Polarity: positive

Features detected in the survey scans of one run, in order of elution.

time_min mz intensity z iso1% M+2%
8.76 100.510 2.1e1 - - -
8.79 111.985 2.3e1 - - -
8.81 169.981 1.6e1 - - -
8.82 467.278 1.9e1 - - -
8.84 288.297 1.7e1 - - -
8.88 154.998 1.6e1 - - -
8.90 184.991 2.1e1 - - -
8.91 141.966 4.8e1 - - -
8.91 111.988 2.6e1 - - -
8.91 158.007 2.4e1 - - -
8.92 467.288 1.9e1 - - -
8.95 288.295 3.0e1 - - -
8.96 171.998 1.6e1 - - -
8.97 186.961 5.6e1 - - -
9.01 100.510 2.1e1 - - -
9.06 141.964 4.3e1 - - -
9.08 433.250 3.8e1 - - -
9.12 487.111 5.4e1 1 26 66
9.12 488.270 5.2e1 - - -
9.12 111.521 1.7e1 - - -
9.12 369.177 7.1e1 - - -
9.12 425.140 6.4e1 - - -
9.12 724.223 3.5e1 - - -
9.12 828.285 3.0e1 - - -
9.12 811.319 2.6e1 - - -
9.12 106.079 2.3e1 - - -
9.12 441.100 1.9e1 - - -
9.12 127.043 1.7e1 - - -
9.12 119.052 1.6e1 - - -
9.13 281.110 6.7e1 - - -
9.13 147.070 4.1e1 - - -
9.13 323.046 2.3e1 - - -
9.13 390.206 2.0e1 - - -
9.13 171.999 2.0e1 - - -
9.14 263.097 1.9e1 - - -
9.17 186.962 4.7e1 - - -
9.17 159.970 1.9e1 - - -
9.18 139.990 2.4e1 - - -
9.18 169.983 2.1e1 - - -
9.18 391.289 2.0e1 - - -
9.20 128.954 5.4e1 - - -
9.20 111.522 2.3e1 - - -
9.20 241.893 1.6e1 - - -
9.21 111.983 2.6e1 - - -
9.21 182.979 1.8e1 - - -
9.24 388.182 1.8e1 - - -
9.27 277.182 3.0e1 - - -
9.27 143.965 1.8e1 - - -
9.30 128.952 4.8e1 - - -
9.31 141.967 4.2e1 - - -
9.32 115.968 2.1e1 - - -
9.33 139.996 2.3e1 - - -
9.34 111.524 1.5e1 - - -
9.34 111.988 2.3e1 - - -
9.36 143.968 1.6e1 - - -
9.37 130.971 5.4e1 - - -
9.37 154.994 1.8e1 - - -
9.38 112.961 1.6e1 - - -
9.42 288.295 4.1e1 - - -
9.43 100.511 2.2e1 - - -
9.45 143.967 1.9e1 - - -
9.48 139.989 2.2e1 - - -
9.50 316.292 3.7e1 - - -
9.50 112.965 1.6e1 - - -
9.52 139.994 1.9e1 - - -
9.55 154.995 2.2e1 - - -
9.57 115.968 2.1e1 - - -
9.57 159.971 1.6e1 - - -
9.58 275.210 1.9e1 - - -
9.58 169.980 1.6e1 - - -
9.62 139.992 2.6e1 - - -
9.63 158.010 2.3e1 - - -
9.64 141.963 4.1e1 - - -
9.73 241.890 2.0e1 - - -
9.74 186.962 4.9e1 - - -
9.77 141.962 3.7e1 - - -
9.77 139.989 2.8e1 - - -
9.77 111.986 1.6e1 - - -
9.79 944.109 2.4e1 1 33 -
9.79 1191.141 2.4e1 2 142 -
9.79 184.991 1.8e1 - - -
9.79 944.910 1.7e1 - - -
9.80 953.304 3.2e1 1 59 -
9.80 1178.894 1.6e1 - - -
9.81 1179.392 5.0e1 2 80 -
9.81 943.705 3.8e1 1 40 -
9.81 953.697 2.2e1 - - -
9.81 1183.400 1.6e1 2 131 -
9.82 1179.145 3.9e1 2 116 -
9.82 953.496 3.1e1 - - -
9.82 115.967 2.4e1 - - -
9.82 943.510 2.3e1 - - -
9.82 953.101 2.2e1 - - -
9.82 953.899 1.9e1 - - -
9.83 143.964 2.0e1 - - -
9.84 944.303 2.5e1 - - -
9.85 158.008 2.0e1 - - -
9.86 169.983 1.7e1 - - -
9.87 110.020 3.9e1 - - -
9.87 1191.898 1.6e1 - - -
